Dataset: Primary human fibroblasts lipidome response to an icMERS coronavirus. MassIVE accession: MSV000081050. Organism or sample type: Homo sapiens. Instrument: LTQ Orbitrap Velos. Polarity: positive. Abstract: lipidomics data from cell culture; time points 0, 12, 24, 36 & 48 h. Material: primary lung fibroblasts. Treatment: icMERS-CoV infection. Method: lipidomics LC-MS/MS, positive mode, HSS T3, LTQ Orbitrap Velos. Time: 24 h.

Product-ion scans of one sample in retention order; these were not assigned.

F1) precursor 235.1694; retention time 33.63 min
85.0051=4, 118.0080=100, 122.9772=3, 125.0309=5, 137.1720=2, 151.0592=7, 156.9065=2, 165.0576=2, 175.1177=11, 177.1797=10, 179.2023=9, 189.1259=3, 194.0625=5, 208.9793=3, 216.9955=12, 227.2495=5

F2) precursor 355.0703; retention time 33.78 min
97.1281=14, 111.1509=6, 169.1121=7, 180.2114=6, 187.1031=7, 194.1207=8, 199.1935=7, 201.2489=8, 209.2666=11, 255.2537=6, 257.2704=14, 267.0842=98, 268.1223=12, 269.0560=10, 284.9771=100, 286.0767=12, 299.3444=35, 313.3417=9, 319.3761=27, 337.3411=86, 338.3627=19, 340.2149=8

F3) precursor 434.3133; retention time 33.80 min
207.2226=9, 261.1694=24, 282.2337=7, 321.2675=9, 321.8882=7, 322.9591=31, 323.8121=10, 324.8636=15, 336.1984=16, 357.1153=7, 360.1640=11, 373.2654=7, 375.2383=20, 377.4055=10, 378.3914=12, 393.1212=7, 396.2385=11, 402.3640=8, 406.2785=7, 416.3929=100, 417.4214=76, 425.8204=25

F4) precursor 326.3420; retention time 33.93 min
113.0366=10, 133.0748=5, 139.0493=3, 157.1688=3, 175.1078=3, 177.0811=5, 197.1735=3, 208.9510=4, 215.1568=3, 221.1716=5, 223.0967=3, 227.2260=6, 239.2939=7, 250.9535=100, 252.0519=4, 253.2484=6, 257.2800=3, 267.2612=8, 268.2858=4, 269.1784=4, 309.2080=32, 309.8551=6

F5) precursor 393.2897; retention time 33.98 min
109.0587=6, 113.0138=5, 114.1470=4, 148.9943=29, 149.9858=21, 151.0167=21, 163.1170=6, 165.1696=5, 167.0403=4, 167.9554=7, 261.2899=5, 263.2179=7, 279.2503=7, 280.2863=21, 281.2328=31, 335.3927=24, 337.3373=5, 347.3681=5, 357.4362=8, 361.3824=6, 375.4088=100, 376.3441=59

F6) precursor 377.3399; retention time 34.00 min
109.0723=11, 123.0248=15, 137.1512=12, 149.0604=8, 177.1660=8, 179.1666=10, 195.1240=22, 205.1786=10, 217.2278=9, 221.2323=14, 222.0815=10, 237.2690=9, 251.2440=16, 293.2190=7, 305.3286=8, 317.3310=10, 319.3968=18, 335.2643=8, 341.3719=24, 348.9472=8, 359.3569=100, 360.2374=12

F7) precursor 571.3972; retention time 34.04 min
203.0533=7, 371.3662=8, 372.3648=6, 407.1688=7, 427.3425=8, 457.3909=9, 458.5018=6, 489.7648=9, 497.5274=6, 510.8066=24, 511.5401=17, 512.3818=8, 513.5095=11, 517.6210=9, 527.3370=9, 529.2682=8, 535.5954=7, 552.6126=21, 553.4480=100, 554.5535=26, 561.9144=17, 563.4825=21

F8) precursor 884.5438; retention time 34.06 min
227.1967=69, 243.2478=14, 358.7928=14, 402.4230=9, 454.5399=15, 463.0272=19, 478.6694=16, 518.5121=9, 626.2969=12, 702.1362=45, 766.6482=15, 770.8224=14, 783.1129=25, 786.6973=21, 788.9303=9, 797.7104=100, 799.7588=11, 824.4890=21, 825.7260=14, 841.5579=18, 849.6479=20, 868.0941=20

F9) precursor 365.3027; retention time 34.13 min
94.9469=3, 95.0849=4, 109.1010=7, 111.1171=3, 121.1001=4, 123.1165=9, 137.1326=4, 151.1485=5, 155.1076=3, 186.7744=3, 203.0511=5, 206.8626=3, 238.0143=3, 347.3321=4, 365.3038=100

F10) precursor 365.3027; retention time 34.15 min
108.9613=8, 121.1059=17, 123.0672=8, 153.1378=11, 177.1873=8, 179.1525=10, 193.2393=8, 205.1763=8, 211.1561=10, 221.1219=10, 239.2916=9, 253.2577=19, 263.2949=9, 267.2639=9, 293.1719=11, 295.2729=11, 305.3105=23, 319.3879=16, 329.3792=33, 346.6836=14, 347.3782=100, 348.3259=18

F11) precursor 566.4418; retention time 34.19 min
369.3923=100, 446.1744=2, 481.3169=4, 503.8339=3, 506.7298=2, 507.7300=4, 511.6064=4, 521.6281=3, 526.6019=2, 530.6567=3, 548.0317=4, 548.6754=12, 549.5871=16

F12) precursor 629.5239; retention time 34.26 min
364.2805=4, 431.3846=27, 461.3711=5, 475.5062=7, 487.4493=8, 517.4282=100, 518.5124=5, 543.5078=18, 571.4119=2, 599.6412=3

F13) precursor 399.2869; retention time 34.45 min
128.9455=4, 198.9885=12, 255.2501=13, 269.1415=2, 273.2412=5, 287.2818=2, 296.3697=4, 299.1549=100, 311.2918=2, 337.3665=4, 339.3159=5, 343.3270=2, 353.4201=7, 363.3681=4, 381.3376=34, 382.3990=8, 390.8409=3

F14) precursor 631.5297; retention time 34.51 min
364.2790=1, 365.2850=1, 431.3371=3, 432.3398=9, 433.3436=4, 462.3394=1, 475.3990=3, 476.4029=10, 477.4058=4, 488.4026=1, 489.4125=1, 501.4139=1, 517.3958=3, 518.4012=16, 519.4037=14, 544.4645=3, 545.4662=3, 558.4809=1, 559.4873=1, 615.5054=1, 616.5070=1, 631.5303=100

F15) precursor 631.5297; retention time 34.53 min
364.3346=4, 365.4100=2, 431.4038=9, 432.4020=24, 433.4714=9, 462.4495=4, 463.5185=2, 475.5733=5, 476.5146=12, 477.5218=3, 487.5570=2, 489.5555=4, 517.4993=24, 518.5179=100, 519.4898=62, 543.6567=3, 544.5611=14, 545.5698=10, 557.5548=2, 558.7029=2, 600.7114=2, 612.7385=2

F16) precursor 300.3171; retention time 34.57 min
69.1006=8, 71.0876=22, 88.0902=9, 89.1116=39, 117.1002=27, 125.9803=22, 144.0851=13, 146.0054=17, 160.0813=13, 170.1616=28, 173.0757=11, 184.1025=22, 188.1832=16, 200.0355=9, 215.2687=38, 217.1041=26, 242.2312=27, 243.2654=11, 246.2097=15, 256.0168=47, 258.1776=11, 283.2405=100

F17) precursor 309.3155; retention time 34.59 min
67.0631=4, 71.0523=7, 81.0821=23, 83.0897=13, 97.0589=11, 109.1356=5, 111.0898=11, 123.1486=25, 125.1422=11, 137.1065=11, 189.1160=5, 195.1975=5, 202.8445=5, 210.1421=11, 225.2796=6, 233.0481=5, 249.1613=12, 253.1748=5, 265.2254=6, 273.2982=13, 289.3352=4, 291.3028=100

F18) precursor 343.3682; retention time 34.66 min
111.0468=9, 113.1282=5, 119.0106=8, 126.0675=6, 159.1056=28, 161.0758=11, 183.0408=12, 195.1510=7, 219.2354=9, 227.2706=19, 232.2265=6, 243.1086=24, 244.0366=6, 255.2776=11, 279.2696=18, 280.3113=5, 289.2365=18, 297.3629=20, 301.0014=5, 311.3354=17, 313.0637=6, 325.3545=100

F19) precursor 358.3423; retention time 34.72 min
137.0182=3, 174.8906=2, 214.1358=3, 229.1587=3, 267.1472=7, 283.2487=4, 296.2960=4, 298.3133=100, 317.2352=6, 321.3904=2, 341.3737=20

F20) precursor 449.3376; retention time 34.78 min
123.1624=5, 137.0334=7, 249.2344=7, 255.3105=6, 283.0987=5, 329.4066=6, 335.3758=9, 351.2433=7, 376.3593=8, 389.4355=29, 391.4539=8, 393.4348=9, 404.1042=12, 406.2620=6, 407.3319=8, 419.1123=6, 428.8660=6, 430.4195=18, 431.5169=100, 432.3928=16, 433.1811=10, 440.8693=9

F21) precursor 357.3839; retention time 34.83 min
103.9841=2, 113.0359=7, 114.9963=3, 129.0743=15, 165.2141=10, 217.2469=6, 245.1984=6, 255.2741=3, 269.0527=4, 284.2875=3, 290.0077=4, 297.2699=6, 300.2243=3, 301.3339=5, 313.2043=5, 314.2729=6, 317.1861=8, 323.3148=4, 328.2150=5, 339.4186=100, 341.2478=8

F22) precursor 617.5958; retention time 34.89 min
132.9210=3, 211.0887=3, 231.2740=3, 320.3951=100, 417.5083=3, 459.5202=3, 482.4149=2, 502.6908=3, 529.5547=6, 536.3558=3, 541.3792=3, 557.6926=6, 559.4683=15, 561.4819=3, 572.5669=4, 573.9103=7, 581.6934=10, 582.5437=9, 591.4755=3, 599.5526=19, 600.5023=13, 609.2758=6

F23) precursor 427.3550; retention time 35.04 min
128.9489=12, 169.0670=5, 171.0248=3, 185.0808=6, 203.1470=4, 241.1232=4, 269.1580=100, 277.2307=5, 287.1855=23, 288.2006=3, 301.3106=7, 315.3508=17, 329.2716=4, 342.3601=8, 353.2748=3, 357.1231=6, 367.3558=5, 371.3109=39, 385.1841=6, 399.3376=5, 409.3749=29, 410.4211=14

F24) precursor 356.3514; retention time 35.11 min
193.2413=2, 212.2147=4, 271.1273=3, 272.3378=3, 312.2359=3, 338.3978=97, 339.3877=100, 340.1751=3

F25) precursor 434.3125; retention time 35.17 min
171.0668=19, 279.2988=20, 308.3369=18, 320.9607=26, 323.0948=68, 323.9952=27, 324.8653=15, 335.3398=11, 348.8923=33, 361.2109=11, 374.1828=15, 375.4162=19, 376.3707=70, 377.4112=11, 389.3677=13, 392.1784=36, 398.4349=14, 399.4245=18, 406.4162=23, 415.4497=16, 416.4538=98, 417.4054=100

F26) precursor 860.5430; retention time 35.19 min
395.9379=28, 601.1091=15, 605.4230=22, 638.6946=33, 649.6555=28, 666.5543=37, 671.0566=27, 675.7827=62, 677.4563=30, 700.6842=30, 740.9725=15, 751.5161=22, 759.4457=19, 773.7159=56, 776.2835=20, 785.6473=22, 801.7740=100, 816.8444=47, 828.9578=19, 838.6421=17, 842.4965=53, 843.8482=55

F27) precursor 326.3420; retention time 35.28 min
93.0269=1, 164.9206=1, 224.9776=1, 244.9282=1, 266.0057=2, 266.9880=4, 298.3109=1, 326.3419=100

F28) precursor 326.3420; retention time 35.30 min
70.0059=3, 98.9870=3, 125.0090=3, 144.1132=5, 174.9821=3, 181.1116=3, 182.9784=4, 207.2098=4, 213.0255=3, 215.0979=4, 226.2726=4, 241.0938=9, 250.9542=100, 258.1525=3, 266.0150=8, 267.1777=9, 275.2333=6, 282.3486=3, 296.2767=3, 298.3254=16, 308.3523=45, 309.2056=24

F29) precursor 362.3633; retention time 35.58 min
81.0849=9, 126.8980=7, 137.0741=13, 180.8917=15, 189.1841=17, 192.1926=9, 203.2073=9, 218.1815=11, 232.2209=44, 234.1724=17, 251.2360=33, 253.1937=14, 257.0813=8, 260.0374=23, 267.2089=26, 302.3387=22, 307.1039=22, 320.3568=19, 321.1515=17, 332.4009=15, 344.3237=42, 345.4280=100

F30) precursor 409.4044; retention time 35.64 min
97.1115=5, 109.0842=13, 111.0675=7, 122.9931=10, 125.0845=8, 137.0880=12, 151.1137=10, 165.1206=9, 167.0657=4, 179.2039=4, 193.2453=8, 205.1969=5, 207.2554=4, 249.2231=3, 293.3340=5, 349.3145=11, 351.3618=3, 353.2604=7, 367.3414=6, 373.3857=14, 391.3260=100, 392.3617=9

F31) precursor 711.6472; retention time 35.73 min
164.0543=33, 326.4023=14, 440.5001=17, 465.2397=13, 509.3365=13, 510.0366=12, 579.9518=13, 588.8809=13, 589.6218=14, 613.6310=24, 626.2142=25, 627.1019=56, 651.3334=26, 652.5721=60, 653.4560=21, 655.4340=17, 657.2076=12, 666.6132=46, 668.3004=13, 693.5870=100, 694.5061=33, 711.6492=48

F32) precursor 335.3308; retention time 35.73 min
95.0850=6, 97.0647=3, 97.1011=6, 109.1010=11, 111.0804=2, 111.1168=5, 121.1016=3, 123.1169=13, 125.0961=5, 125.1326=3, 137.1326=6, 139.1124=2, 149.1323=5, 151.1483=3, 165.1629=3, 167.1432=11, 177.1637=3, 181.1590=2, 191.1798=7, 192.9656=2, 317.3210=8, 335.3332=100

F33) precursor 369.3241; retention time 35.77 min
124.0705=1, 135.1179=1, 158.0970=1, 165.8287=1, 173.1355=1, 200.9534=1, 276.7581=1, 283.1543=1, 295.2812=1, 327.0793=2, 351.3447=19, 369.3240=100

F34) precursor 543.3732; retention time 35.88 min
292.2349=9, 389.4572=10, 401.4308=9, 411.4662=7, 429.2685=14, 438.4296=9, 461.5125=7, 467.4519=7, 480.3483=11, 483.4859=19, 485.4164=23, 487.4106=15, 495.5167=6, 496.5117=35, 498.4109=6, 500.3655=11, 506.9142=8, 508.4366=49, 524.8591=8, 525.5971=100, 526.5141=87, 533.8500=7

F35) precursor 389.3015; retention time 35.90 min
144.0082=12, 149.0712=8, 163.1331=8, 165.0266=14, 166.9170=8, 189.2430=8, 203.2490=9, 209.0243=7, 221.0652=21, 258.2877=11, 286.3478=9, 289.3538=10, 301.2348=9, 305.0898=24, 329.2981=8, 344.3467=13, 347.1115=14, 357.1870=13, 361.4156=10, 371.4074=100, 372.2732=45, 373.3371=9

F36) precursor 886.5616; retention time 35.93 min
311.3603=13, 485.3658=61, 506.2602=13, 509.3228=77, 511.3105=20, 569.2382=12, 601.7747=28, 625.6276=19, 626.8010=100, 634.7094=17, 701.7790=15, 703.5245=17, 716.9551=12, 720.7141=20, 753.6866=12, 773.4582=15, 798.0134=17, 799.7424=40, 801.4178=65, 805.4503=21, 828.8424=17, 868.6809=23

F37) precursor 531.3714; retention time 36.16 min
197.1512=11, 235.2719=11, 241.2574=10, 262.2203=10, 369.2977=10, 403.4385=10, 409.7153=21, 446.3147=10, 449.4248=22, 451.0005=14, 455.6821=9, 457.4692=13, 471.5563=33, 475.5099=26, 477.5552=10, 483.4454=16, 496.7002=17, 499.5533=10, 505.3087=10, 512.7721=28, 513.5104=100, 522.6479=45

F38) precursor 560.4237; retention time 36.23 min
123.0238=13, 242.1716=9, 263.2651=12, 392.0055=9, 397.3507=12, 442.2166=22, 447.3232=9, 471.2563=14, 473.3065=93, 475.2851=19, 476.1914=10, 485.3644=13, 486.5583=16, 498.4954=14, 501.3803=61, 504.3999=15, 515.4000=70, 517.3968=8, 525.5377=33, 528.3484=9, 542.4344=100, 543.4083=97

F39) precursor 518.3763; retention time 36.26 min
361.1930=65, 417.2558=100, 473.3179=50

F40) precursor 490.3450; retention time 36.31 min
292.3429=10, 327.2750=8, 335.0670=7, 377.2746=7, 392.9446=10, 394.4403=9, 399.2798=7, 407.6834=8, 420.4337=9, 424.3171=7, 430.2935=22, 431.3059=15, 433.0471=11, 444.6900=11, 446.3774=8, 447.4684=17, 454.0839=18, 455.2917=8, 472.5166=60, 473.5253=100, 480.7258=7, 482.2096=21

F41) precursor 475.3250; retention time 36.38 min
306.1328=4, 307.1376=3, 361.1937=10, 362.1963=66, 363.1991=100, 418.2586=25, 419.2619=82, 475.3250=22

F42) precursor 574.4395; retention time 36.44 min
238.2572=15, 239.9232=17, 321.3352=16, 374.3691=25, 427.4765=16, 468.4555=17, 473.5067=60, 474.4093=25, 475.4432=60, 489.4671=85, 490.5908=12, 498.4820=15, 511.6860=20, 515.5457=23, 516.5522=79, 518.5540=30, 529.4275=26, 531.1517=15, 556.0384=28, 556.7617=93, 557.5521=100, 565.6650=30

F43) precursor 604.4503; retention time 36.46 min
132.0011=100, 265.2054=5, 285.0229=3, 331.1865=2, 379.2721=5, 441.4225=4, 444.5296=4, 463.2398=3, 473.3602=24, 474.3395=4, 498.5523=3, 515.4158=2, 519.3974=6, 524.3384=3, 527.5715=2, 545.3609=3, 569.4935=4, 586.6679=14, 587.5149=8

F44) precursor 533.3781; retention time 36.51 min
219.1696=3, 250.2852=2, 307.1965=3, 371.3185=2, 417.4750=4, 430.4755=2, 440.8799=3, 459.4464=21, 473.5187=100, 474.4933=39, 475.4872=16, 477.3230=8, 490.7509=3, 497.5387=4, 503.0749=2, 515.5226=39, 516.5850=9, 522.4891=2, 525.0212=15

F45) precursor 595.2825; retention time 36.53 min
239.1442=38, 322.0944=30, 476.4533=2, 535.5578=2, 537.4324=2, 576.8862=8, 578.1696=100

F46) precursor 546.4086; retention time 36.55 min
363.2925=4, 417.4572=8, 427.3739=7, 445.4782=6, 461.1709=5, 473.4250=100, 476.3340=4, 478.5004=5, 483.4588=4, 487.3501=9, 488.4947=4, 489.2316=6, 490.4599=22, 501.6839=4, 502.6135=5, 506.2379=4, 508.5575=4, 510.5157=5, 511.5303=7, 528.5558=32, 529.4592=87, 533.1545=4

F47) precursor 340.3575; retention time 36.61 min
81.0157=6, 95.0607=4, 112.9983=5, 113.9865=6, 121.0829=3, 139.1642=8, 149.9339=6, 162.9820=8, 178.1166=16, 186.1734=8, 208.0303=5, 247.2804=11, 252.1940=3, 255.1283=16, 263.1485=5, 280.1917=40, 282.2567=10, 298.0219=6, 304.3658=15, 322.4019=100, 323.3838=49, 325.1043=8

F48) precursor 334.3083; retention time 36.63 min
109.1099=9, 131.0440=8, 134.9056=7, 180.1907=10, 189.1578=3, 228.0383=3, 230.9047=7, 234.1658=4, 274.2881=33, 278.3274=10, 281.0933=9, 292.2751=5, 299.2185=5, 316.3005=100, 317.3804=22

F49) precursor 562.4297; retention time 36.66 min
133.9521=9, 329.0716=70, 395.2234=12, 398.4312=12, 407.2137=10, 414.0137=9, 467.2582=98, 468.2636=11, 474.4805=20, 475.6956=12, 476.4843=13, 481.5295=10, 484.2575=9, 502.8471=21, 515.0722=9, 517.5733=29, 527.5643=20, 543.8063=25, 544.6115=100, 545.4953=70, 553.0638=24, 554.3328=12

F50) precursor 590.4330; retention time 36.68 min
269.1993=4, 340.1064=4, 394.0912=17, 395.2457=38, 396.1933=14, 403.4820=5, 404.3336=5, 416.1555=4, 417.2767=5, 450.3656=5, 481.9256=4, 499.8404=4, 506.7193=5, 527.7250=6, 528.4346=5, 530.4295=13, 532.4299=8, 545.4060=5, 554.4838=11, 572.5178=27, 573.4689=100, 581.8057=4

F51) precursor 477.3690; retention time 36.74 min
102.1111=18, 137.0956=6, 153.1029=11, 165.1800=7, 279.2717=6, 321.2858=7, 323.1797=6, 371.4526=9, 389.4807=11, 393.2462=13, 401.2207=6, 417.3798=15, 419.3128=12, 420.3362=15, 421.3145=27, 431.4084=29, 433.4101=15, 435.4099=6, 441.4309=15, 459.4856=100, 460.3982=58, 468.8724=6

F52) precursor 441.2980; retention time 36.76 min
269.1995=19, 273.2246=16, 283.2969=23, 287.2037=19, 301.2607=13, 311.2946=13, 315.2009=100, 316.3247=19, 324.4037=23, 329.3401=30, 348.8172=16, 356.2629=22, 357.8498=13, 367.3154=19, 381.3072=33, 383.4153=31, 385.2860=27, 399.4747=16, 422.3776=16, 423.3498=89, 424.3891=87, 433.2198=18

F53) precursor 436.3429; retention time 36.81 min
389.7198=3, 391.3138=100, 418.4804=20, 419.3733=55

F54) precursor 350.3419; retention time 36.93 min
121.1072=14, 121.9686=8, 124.9950=14, 137.0813=26, 138.1690=11, 145.1024=8, 147.1706=8, 149.8137=14, 154.1102=6, 181.9001=38, 227.2610=11, 241.2736=12, 248.2168=27, 257.1138=5, 258.1808=11, 265.7773=6, 274.9620=9, 291.2462=14, 309.3593=10, 332.3699=100, 333.3694=59, 342.1292=29

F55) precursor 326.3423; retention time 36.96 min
121.1172=10, 123.0899=8, 132.1042=5, 146.0745=7, 175.0329=7, 194.0949=11, 237.1064=7, 239.0237=10, 242.1057=9, 250.9240=72, 252.8958=6, 266.1694=11, 267.2439=17, 268.2619=14, 269.2822=7, 270.7464=4, 284.2325=9, 291.2284=9, 295.8501=6, 298.3606=30, 308.3423=100, 309.1330=27

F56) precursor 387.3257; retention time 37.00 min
111.0792=4, 119.0460=2, 173.1236=12, 179.1846=2, 181.0764=5, 183.1495=3, 201.1146=100, 215.2349=4, 219.1960=10, 225.1825=3, 229.1851=2, 237.1945=2, 243.0994=2, 289.2538=3, 291.3381=2, 295.3000=3, 309.2794=2, 313.3902=8, 327.3127=4, 367.4302=7, 370.3236=8

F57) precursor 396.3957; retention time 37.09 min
112.0575=4, 123.0629=7, 130.0089=5, 165.1775=4, 181.1923=4, 192.2166=4, 243.2775=4, 253.2526=5, 278.2666=5, 282.3481=4, 298.3295=5, 322.3646=6, 336.2553=12, 338.3728=9, 345.4202=5, 350.3202=19, 351.3537=11, 352.3791=6, 353.3191=6, 378.3537=100, 379.3255=32, 386.8993=6

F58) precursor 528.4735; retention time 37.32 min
333.3263=14, 371.3401=11, 384.4579=17, 387.4754=10, 410.2884=11, 417.1929=11, 438.3820=20, 442.6863=11, 443.3720=20, 450.0178=17, 452.4355=12, 460.5276=11, 465.5149=19, 468.4132=41, 469.3240=11, 470.5206=68, 483.4516=48, 486.6904=17, 493.4471=13, 510.5288=92, 511.5122=100, 512.4880=16

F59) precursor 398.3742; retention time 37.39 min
100.0755=42, 111.0442=89, 116.9486=27, 128.0706=100, 128.9541=62, 137.0260=28, 167.8011=33, 170.9921=37, 174.9403=30, 322.3513=35, 380.3836=43, 383.2993=35, 396.1396=44

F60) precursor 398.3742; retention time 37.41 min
100.1204=5, 110.9387=19, 128.1086=30, 129.0244=6, 194.1737=4, 199.1064=7, 207.2581=5, 272.1194=3, 298.3128=7, 299.2507=33, 309.1906=4, 310.3280=7, 311.1920=4, 327.3774=3, 338.4158=39, 344.3644=8, 352.4351=23, 353.2556=9, 366.1678=4, 375.3805=7, 380.4098=100, 381.4370=43

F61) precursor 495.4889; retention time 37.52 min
123.1307=7, 155.1399=6, 221.0863=4, 349.4328=5, 380.3864=4, 407.4189=5, 411.2770=4, 417.2555=4, 421.2968=6, 422.7976=4, 431.5017=6, 435.4586=21, 439.3477=16, 440.3658=9, 453.2970=6, 459.8867=6, 467.6858=7, 477.4061=100, 478.5810=59, 482.1093=4, 486.8308=7, 488.1676=12

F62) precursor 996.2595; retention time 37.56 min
340.0914=12, 584.5223=4, 594.4206=5, 622.3113=100, 640.3677=57, 641.2991=4, 642.3481=3, 648.9245=4, 674.7000=2, 711.3671=3, 784.7293=4, 838.1061=3, 856.8071=5, 857.7041=3, 875.4791=4, 876.2042=4, 911.7730=9, 924.8216=5, 936.7474=4, 960.4564=7, 978.7463=3, 979.7633=9

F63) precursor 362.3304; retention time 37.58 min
91.1063=14, 109.0902=11, 113.1102=13, 175.1945=77, 176.1822=88, 203.2105=12, 219.1861=31, 251.0695=14, 253.1967=14, 268.1877=15, 277.2604=38, 287.7073=23, 301.2348=16, 302.0186=41, 303.8250=29, 306.2766=12, 309.1268=12, 320.1238=26, 327.2898=14, 331.9267=14, 337.2156=23, 345.4080=100
